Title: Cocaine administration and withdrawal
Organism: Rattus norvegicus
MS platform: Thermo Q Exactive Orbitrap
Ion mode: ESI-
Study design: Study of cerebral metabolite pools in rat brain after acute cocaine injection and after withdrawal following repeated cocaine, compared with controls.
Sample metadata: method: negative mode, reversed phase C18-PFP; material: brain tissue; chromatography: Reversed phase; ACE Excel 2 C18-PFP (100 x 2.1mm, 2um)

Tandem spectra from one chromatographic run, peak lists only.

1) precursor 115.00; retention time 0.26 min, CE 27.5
BEGIN PEAKS
* 70.89/16
* 97.03/13
* 114.89/1000
END PEAKS

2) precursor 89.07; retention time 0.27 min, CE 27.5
BEGIN PEAKS
* 88.09/122
* 88.88/1000
END PEAKS

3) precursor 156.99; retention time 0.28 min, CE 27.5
BEGIN PEAKS
* 73.09/5
* 98.91/9
* 100.92/16
* 111.14/16
* 112.91/84
* 124.98/10
* 126.18/11
* 127.56/14
* 129.08/6
* 138.31/22
* 139.00/56
* 157.12/1000
END PEAKS

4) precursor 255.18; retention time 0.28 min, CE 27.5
BEGIN PEAKS
* 138.19/31
* 181.44/41
* 193.22/43
* 210.14/60
* 210.93/121
* 235.81/89
* 236.92/1000
* 237.96/130
* 239.21/80
* 246.83/48
* 255.29/429
END PEAKS

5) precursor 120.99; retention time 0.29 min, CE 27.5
BEGIN PEAKS
* 77.01/32
* 120.91/1000
END PEAKS

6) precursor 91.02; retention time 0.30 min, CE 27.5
BEGIN PEAKS
* 59.11/44
* 70.95/81
* 88.99/31
* 90.90/1000
END PEAKS

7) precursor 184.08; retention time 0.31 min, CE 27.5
BEGIN PEAKS
* 56.81/95
* 69.00/149
* 89.08/749
* 97.01/360
* 101.12/197
* 101.97/65
* 109.12/314
* 120.84/69
* 123.28/150
* 124.98/106
* 138.95/1000
* 140.00/250
* 141.08/384
* 151.09/100
* 155.15/288
* 155.86/73
* 165.01/971
* 165.97/252
END PEAKS

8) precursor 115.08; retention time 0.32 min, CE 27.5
BEGIN PEAKS
* 70.90/18
* 96.91/13
* 114.95/1000
END PEAKS

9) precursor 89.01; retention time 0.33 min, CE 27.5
BEGIN PEAKS
* 88.96/1000
END PEAKS

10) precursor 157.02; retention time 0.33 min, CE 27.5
BEGIN PEAKS
* 59.07/6
* 95.15/17
* 100.90/6
* 113.08/54
* 128.89/16
* 137.96/12
* 138.88/79
* 157.01/1000
END PEAKS

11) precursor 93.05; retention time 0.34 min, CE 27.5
BEGIN PEAKS
* 92.94/1000
END PEAKS

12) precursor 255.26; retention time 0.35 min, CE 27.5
BEGIN PEAKS
* 128.23/51
* 170.72/45
* 179.25/77
* 192.05/69
* 193.08/146
* 200.16/35
* 211.07/230
* 212.13/69
* 227.21/70
* 233.51/47
* 236.18/46
* 237.02/1000
* 237.96/291
* 245.10/239
* 246.19/135
* 255.16/377
END PEAKS

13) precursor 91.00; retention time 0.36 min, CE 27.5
BEGIN PEAKS
* 58.96/56
* 61.05/6
* 70.93/79
* 88.86/43
* 90.90/1000
END PEAKS

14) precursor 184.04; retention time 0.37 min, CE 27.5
BEGIN PEAKS
* 68.88/79
* 72.99/64
* 87.17/44
* 89.02/479
* 93.09/102
* 101.09/66
* 108.77/150
* 110.85/75
* 120.95/36
* 139.01/947
* 139.70/53
* 140.94/164
* 153.11/113
* 155.13/45
* 165.10/1000
* 166.04/270
* 167.04/86
END PEAKS

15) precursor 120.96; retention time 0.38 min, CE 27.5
BEGIN PEAKS
* 76.97/41
* 120.91/1000
END PEAKS

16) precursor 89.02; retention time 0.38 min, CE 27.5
BEGIN PEAKS
* 70.96/6
* 88.96/1000
END PEAKS

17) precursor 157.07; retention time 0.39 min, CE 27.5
BEGIN PEAKS
* 91.04/5
* 99.07/12
* 100.95/23
* 108.98/16
* 113.03/72
* 127.99/8
* 138.02/25
* 139.02/49
* 157.06/1000
END PEAKS

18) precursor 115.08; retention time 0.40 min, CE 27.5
BEGIN PEAKS
* 71.06/17
* 114.98/1000
END PEAKS

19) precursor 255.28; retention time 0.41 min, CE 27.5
BEGIN PEAKS
* 136.94/46
* 150.20/48
* 170.03/101
* 182.01/53
* 182.84/123
* 196.18/126
* 211.01/249
* 214.90/40
* 226.99/64
* 232.69/67
* 233.73/88
* 236.31/67
* 236.92/1000
* 237.95/58
* 240.77/55
* 246.03/807
* 246.96/101
* 255.15/342
END PEAKS

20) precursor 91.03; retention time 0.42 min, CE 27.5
BEGIN PEAKS
* 58.91/54
* 70.86/69
* 88.92/34
* 90.99/1000
END PEAKS

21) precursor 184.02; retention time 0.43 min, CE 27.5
BEGIN PEAKS
* 56.63/51
* 63.92/46
* 68.95/129
* 88.90/636
* 101.12/78
* 109.06/121
* 111.06/91
* 112.86/49
* 125.20/101
* 138.94/1000
* 139.78/161
* 141.04/296
* 153.12/112
* 155.08/60
* 156.00/52
* 156.76/62
* 165.07/649
* 166.07/48
END PEAKS

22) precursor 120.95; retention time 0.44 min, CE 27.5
BEGIN PEAKS
* 76.87/46
* 92.93/5
* 121.02/1000
END PEAKS

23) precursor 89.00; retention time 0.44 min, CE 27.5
BEGIN PEAKS
* 88.02/53
* 88.97/1000
END PEAKS

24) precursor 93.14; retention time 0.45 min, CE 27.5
BEGIN PEAKS
* 76.10/2
* 92.85/1000
END PEAKS

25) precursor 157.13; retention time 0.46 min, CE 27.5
BEGIN PEAKS
* 95.13/11
* 100.96/10
* 111.03/7
* 112.11/9
* 113.13/85
* 127.20/12
* 128.10/11
* 138.95/77
* 157.02/1000
END PEAKS

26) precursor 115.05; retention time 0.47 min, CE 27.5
BEGIN PEAKS
* 70.92/6
* 96.99/29
* 115.02/1000
END PEAKS

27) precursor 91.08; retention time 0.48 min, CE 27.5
BEGIN PEAKS
* 58.95/45
* 70.96/79
* 88.97/30
* 90.94/1000
END PEAKS

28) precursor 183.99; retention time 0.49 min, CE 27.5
BEGIN PEAKS
* 69.00/126
* 88.96/678
* 91.69/105
* 92.98/178
* 101.05/190
* 109.03/177
* 109.79/82
* 111.08/127
* 119.86/114
* 121.08/79
* 126.06/92
* 138.99/1000
* 139.98/98
* 140.97/150
* 154.09/71
* 155.18/86
* 165.14/516
* 166.07/81
END PEAKS

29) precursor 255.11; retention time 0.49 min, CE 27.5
BEGIN PEAKS
* 116.92/33
* 183.04/91
* 198.76/35
* 211.03/133
* 236.25/130
* 236.90/1000
* 237.96/69
* 241.35/57
* 245.55/81
* 246.40/68
* 247.09/43
* 254.80/280
* 255.45/277
END PEAKS

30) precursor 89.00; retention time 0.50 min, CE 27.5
BEGIN PEAKS
* 88.01/42
* 88.98/1000
END PEAKS

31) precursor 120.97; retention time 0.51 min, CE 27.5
BEGIN PEAKS
* 76.93/23
* 93.00/9
* 120.98/1000
END PEAKS

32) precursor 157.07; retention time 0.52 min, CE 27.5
BEGIN PEAKS
* 95.02/7
* 99.03/13
* 110.96/10
* 111.94/18
* 113.04/53
* 114.21/10
* 117.06/6
* 129.87/13
* 138.13/10
* 139.10/58
* 157.04/1000
END PEAKS

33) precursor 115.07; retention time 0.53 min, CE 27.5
BEGIN PEAKS
* 70.93/12
* 96.94/15
* 114.90/1000
END PEAKS

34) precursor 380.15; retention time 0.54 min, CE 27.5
BEGIN PEAKS
* 158.90/87
* 180.87/37
* 263.94/57
* 282.05/1000
* 283.16/91
* 361.03/31
* 362.01/108
END PEAKS

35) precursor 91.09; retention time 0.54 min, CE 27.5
BEGIN PEAKS
* 58.97/72
* 70.93/92
* 89.02/37
* 90.85/1000
END PEAKS

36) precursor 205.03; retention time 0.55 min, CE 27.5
BEGIN PEAKS
* 125.03/1000
* 161.09/75
* 186.92/815
END PEAKS

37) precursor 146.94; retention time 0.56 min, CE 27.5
BEGIN PEAKS
* 128.93/1000
* 147.01/84
END PEAKS

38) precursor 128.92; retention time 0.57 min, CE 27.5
BEGIN PEAKS
* 84.99/153
* 100.95/233
* 128.86/1000
END PEAKS

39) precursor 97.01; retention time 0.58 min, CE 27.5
BEGIN PEAKS
* 78.99/11
* 96.96/1000
END PEAKS

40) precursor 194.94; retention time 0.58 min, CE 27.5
BEGIN PEAKS
* 96.96/32
* 176.80/1000
END PEAKS

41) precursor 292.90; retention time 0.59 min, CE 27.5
BEGIN PEAKS
* 194.87/1000
END PEAKS

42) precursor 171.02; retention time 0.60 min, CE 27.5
BEGIN PEAKS
* 78.88/1000
* 152.92/33
* 170.97/39
END PEAKS

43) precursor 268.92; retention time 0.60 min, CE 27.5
BEGIN PEAKS
* 171.15/1000
END PEAKS

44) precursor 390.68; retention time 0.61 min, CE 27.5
BEGIN PEAKS
* 218.07/60
* 292.80/1000
END PEAKS

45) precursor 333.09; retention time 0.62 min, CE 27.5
BEGIN PEAKS
* 152.89/1000
* 153.91/34
* 241.04/614
* 242.02/43
END PEAKS

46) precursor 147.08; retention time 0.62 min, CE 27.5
BEGIN PEAKS
* 101.99/72
* 127.99/1000
* 128.96/98
* 147.01/64
END PEAKS

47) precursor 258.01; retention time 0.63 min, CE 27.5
BEGIN PEAKS
* 152.99/36
* 170.94/1000
* 239.07/119
END PEAKS

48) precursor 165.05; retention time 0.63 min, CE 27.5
BEGIN PEAKS
* 74.91/78
* 128.88/359
* 146.99/1000
* 164.88/103
END PEAKS

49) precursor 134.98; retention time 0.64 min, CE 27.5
BEGIN PEAKS
* 74.91/170
* 88.99/24
* 90.91/34
* 116.88/385
* 134.90/1000
END PEAKS

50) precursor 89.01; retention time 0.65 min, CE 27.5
BEGIN PEAKS
* 59.03/1
* 70.99/1
* 89.16/1000
END PEAKS

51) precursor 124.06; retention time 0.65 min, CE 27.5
BEGIN PEAKS
* 124.06/1000
END PEAKS

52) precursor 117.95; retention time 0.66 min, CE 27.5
BEGIN PEAKS
* 72.89/7
* 73.98/66
* 118.09/1000
END PEAKS

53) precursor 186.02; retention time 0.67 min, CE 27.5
BEGIN PEAKS
* 88.96/104
* 91.00/179
* 91.97/270
* 93.00/232
* 116.00/124
* 117.01/136
* 118.05/173
* 121.98/140
* 122.93/135
* 123.92/405
* 140.97/87
* 146.10/150
* 147.03/471
* 148.02/516
* 148.90/104
* 165.97/433
* 167.04/1000
* 168.04/401
END PEAKS

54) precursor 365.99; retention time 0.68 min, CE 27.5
BEGIN PEAKS
* 112.82/53
* 143.04/42
* 161.02/52
* 178.94/1000
* 179.88/48
* 184.19/64
* 185.02/267
* 186.09/206
* 245.96/52
* 274.93/50
* 276.03/73
* 280.03/69
* 281.06/84
* 282.09/46
* 304.95/54
* 306.12/65
* 320.89/110
* 321.91/60
END PEAKS

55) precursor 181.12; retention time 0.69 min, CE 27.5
BEGIN PEAKS
* 59.03/61
* 71.01/91
* 73.00/59
* 85.01/57
* 88.99/485
* 97.02/40
* 101.00/625
* 113.03/177
* 115.05/142
* 118.97/564
* 130.93/234
* 142.98/202
* 143.99/177
* 145.01/43
* 148.88/158
* 161.06/135
* 162.06/410
* 163.11/1000
END PEAKS

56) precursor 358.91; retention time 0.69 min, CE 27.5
BEGIN PEAKS
* 155.02/236
* 170.96/850
* 173.06/402
* 174.00/224
* 179.05/738
* 191.90/349
* 219.11/329
* 220.84/322
* 238.95/859
* 242.14/1000
* 273.22/319
* 274.03/809
* 274.90/208
* 286.96/292
* 293.25/299
* 302.12/235
* 313.96/417
* 315.12/545
END PEAKS

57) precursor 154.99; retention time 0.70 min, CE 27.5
BEGIN PEAKS
* 108.95/737
* 136.25/44
* 136.98/180
* 155.02/1000
END PEAKS

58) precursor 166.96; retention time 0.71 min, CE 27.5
BEGIN PEAKS
* 123.92/301
* 166.97/1000
END PEAKS

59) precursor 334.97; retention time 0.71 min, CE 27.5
BEGIN PEAKS
* 167.10/1000
END PEAKS

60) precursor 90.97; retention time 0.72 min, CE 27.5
BEGIN PEAKS
* 59.09/20
* 71.09/25
* 89.02/43
* 91.09/1000
END PEAKS

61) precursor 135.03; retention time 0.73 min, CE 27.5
BEGIN PEAKS
* 91.01/1000
* 134.90/115
END PEAKS

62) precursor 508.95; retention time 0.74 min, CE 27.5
BEGIN PEAKS
* 166.94/1000
END PEAKS

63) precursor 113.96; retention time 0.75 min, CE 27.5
BEGIN PEAKS
* 114.03/1000
END PEAKS

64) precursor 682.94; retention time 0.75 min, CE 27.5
BEGIN PEAKS
* 220.94/53
* 280.87/40
* 323.11/54
* 340.89/1000
* 502.93/73
* 622.48/67
* 623.11/67
END PEAKS

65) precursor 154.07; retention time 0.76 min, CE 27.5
BEGIN PEAKS
* 92.97/22
* 108.99/35
* 109.99/24
* 117.85/11
* 135.96/323
* 136.97/292
* 153.94/1000
END PEAKS

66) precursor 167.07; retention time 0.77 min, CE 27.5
BEGIN PEAKS
* 101.88/24
* 106.88/71
* 123.96/329
* 124.93/18
* 166.92/1000
END PEAKS

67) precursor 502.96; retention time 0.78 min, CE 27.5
BEGIN PEAKS
* 161.01/40
* 178.93/108
* 220.99/194
* 262.81/171
* 280.91/287
* 341.06/76
* 346.97/31
* 425.05/1000
* 442.84/49
* 467.07/36
* 484.30/66
* 485.05/662
END PEAKS

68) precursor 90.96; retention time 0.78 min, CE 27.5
BEGIN PEAKS
* 58.95/25
* 70.95/38
* 88.98/20
* 90.95/1000
END PEAKS

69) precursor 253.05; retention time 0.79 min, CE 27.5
BEGIN PEAKS
* 87.05/57
* 88.96/252
* 91.01/120
* 100.98/390
* 112.99/252
* 118.94/354
* 125.04/41
* 130.91/147
* 143.05/381
* 148.97/64
* 150.92/110
* 160.95/462
* 178.98/1000
END PEAKS

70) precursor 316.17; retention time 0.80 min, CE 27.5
BEGIN PEAKS
* 153.95/405
* 226.00/1000
* 268.05/147
END PEAKS

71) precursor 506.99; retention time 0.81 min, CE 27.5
BEGIN PEAKS
* 253.19/1000
END PEAKS

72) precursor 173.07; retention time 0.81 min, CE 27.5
BEGIN PEAKS
* 130.99/1000
* 154.92/65
* 172.98/398
END PEAKS

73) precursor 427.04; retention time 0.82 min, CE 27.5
BEGIN PEAKS
* 131.02/37
* 173.04/1000
END PEAKS

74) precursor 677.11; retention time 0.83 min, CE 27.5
BEGIN PEAKS
* 281.01/43
* 323.16/30
* 340.41/35
* 341.09/294
* 424.91/159
* 442.95/33
* 484.96/42
* 503.11/1000
END PEAKS
